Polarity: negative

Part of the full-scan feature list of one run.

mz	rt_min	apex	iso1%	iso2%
127.874	5.87	1.3e1	-	-
524.064	5.87	1.0e1	-	-
134.893	5.87	7.1e0	-	-
745.256	5.87	6.1e0	-	-
206.923	5.89	7.1e0	-	-
103.917	5.89	1.3e1	-	-
179.105	5.89	1.3e1	-	-
587.237	5.89	8.1e0	-	-
620.314	5.89	6.1e0	-	-
579.331	5.89	5.1e0	-	-
178.980	5.90	8.5e0	-	-
162.838	5.91	6.5e0	-	-
631.202	5.91	6.1e0	-	-
122.896	5.91	4.1e0	-	-
125.874	5.92	2.0e1	-	-
520.313	5.92	1.1e1	-	-
141.871	5.92	3.0e0	-	-
160.843	5.94	1.4e1	-	-
183.012	5.94	2.5e1	-	-
523.345	5.94	9.1e0	-	-
687.197	5.96	1.0e1	-	-
571.247	5.97	2.6e1	-	-
477.491	5.98	1.9e1	-	-
1000.270	5.99	4.1e1	-	-
618.252	5.99	3.2e1	-	-
926.177	5.99	1.6e1	-	-
627.998	5.99	1.3e1	-	-
1022.131	6.00	4.2e1	-	-
1485.258	6.00	3.1e1	-	-
1483.239	6.00	2.8e1	-	-
534.023	6.00	2.7e1	-	-
444.098	6.00	2.4e1	-	-
957.212	6.00	2.0e1	-	-
579.028	6.00	1.9e1	-	-
609.981	6.00	1.8e1	-	-
593.186	6.00	1.3e1	-	-
1043.094	6.00	1.2e1	-	-
592.016	6.00	1.0e1	-	-
601.985	6.00	1.0e1	-	-
532.026	6.00	4.3e1	-	-
999.284	6.00	4.2e1	-	-
558.051	6.00	3.9e1	-	-
248.844	6.00	3.7e1	-	-
873.254	6.00	3.5e1	-	-
978.174	6.00	3.4e1	-	-
557.046	6.00	3.1e1	-	-
226.875	6.00	2.9e1	-	-
1014.272	6.00	1.9e1	-	-
1142.360	6.00	1.7e1	-	-
1001.248	6.00	1.3e1	-	-
1018.127	6.00	1.0e1	-	-
976.195	6.01	4.1e1	-	-
691.953	6.01	2.9e1	45	-
970.210	6.01	2.7e1	-	-
572.043	6.01	2.6e1	-	-
538.021	6.01	1.7e1	-	-
1044.094	6.01	1.4e1	-	-
1124.353	6.01	1.2e1	-	-
647.250	6.01	7.1e0	-	-
353.108	6.02	2.1e1	-	-
533.021	6.02	1.3e1	-	-
478.791	6.02	9.9e0	-	-
476.317	6.03	1.8e1	-	-
601.269	6.03	1.6e1	-	-
984.266	6.03	1.5e1	-	-
476.898	6.04	1.2e1	-	-
344.900	6.04	9.6e0	-	-
1029.147	6.04	8.1e0	-	-
496.096	6.05	3.8e1	-	-
115.919	6.06	2.4e1	-	-
146.934	6.10	1.3e1	-	-
763.309	6.10	6.1e0	-	-
663.275	6.11	1.4e1	-	-
127.866	6.12	1.1e1	-	-
101.023	6.12	4.1e0	-	-
567.158	6.13	5.1e0	-	-
771.221	6.14	7.1e0	-	-
104.930	6.14	4.1e0	-	-
162.836	6.15	1.2e1	-	-
168.840	6.15	5.1e0	-	-
225.115	6.16	2.1e1	-	-
127.873	6.16	9.1e0	-	-
229.018	6.16	9.1e0	-	-
190.919	6.16	6.1e0	-	-
123.901	6.16	6.1e0	-	-
941.377	6.16	6.1e0	-	-
125.873	6.17	2.0e1	-	-
739.228	6.17	6.1e0	-	-
799.237	6.17	6.1e0	-	-
141.868	6.17	6.1e0	-	-
172.836	6.18	4.1e0	-	-
127.867	6.19	1.5e1	-	-
690.056	6.19	1.1e1	-	-
601.268	6.21	9.1e0	-	-
533.274	6.21	8.1e0	-	-
112.987	6.21	7.1e0	-	-
725.196	6.21	3.0e0	-	-
125.877	6.22	2.0e1	-	-
777.248	6.22	3.0e0	-	-
551.168	6.22	3.6e1	-	-
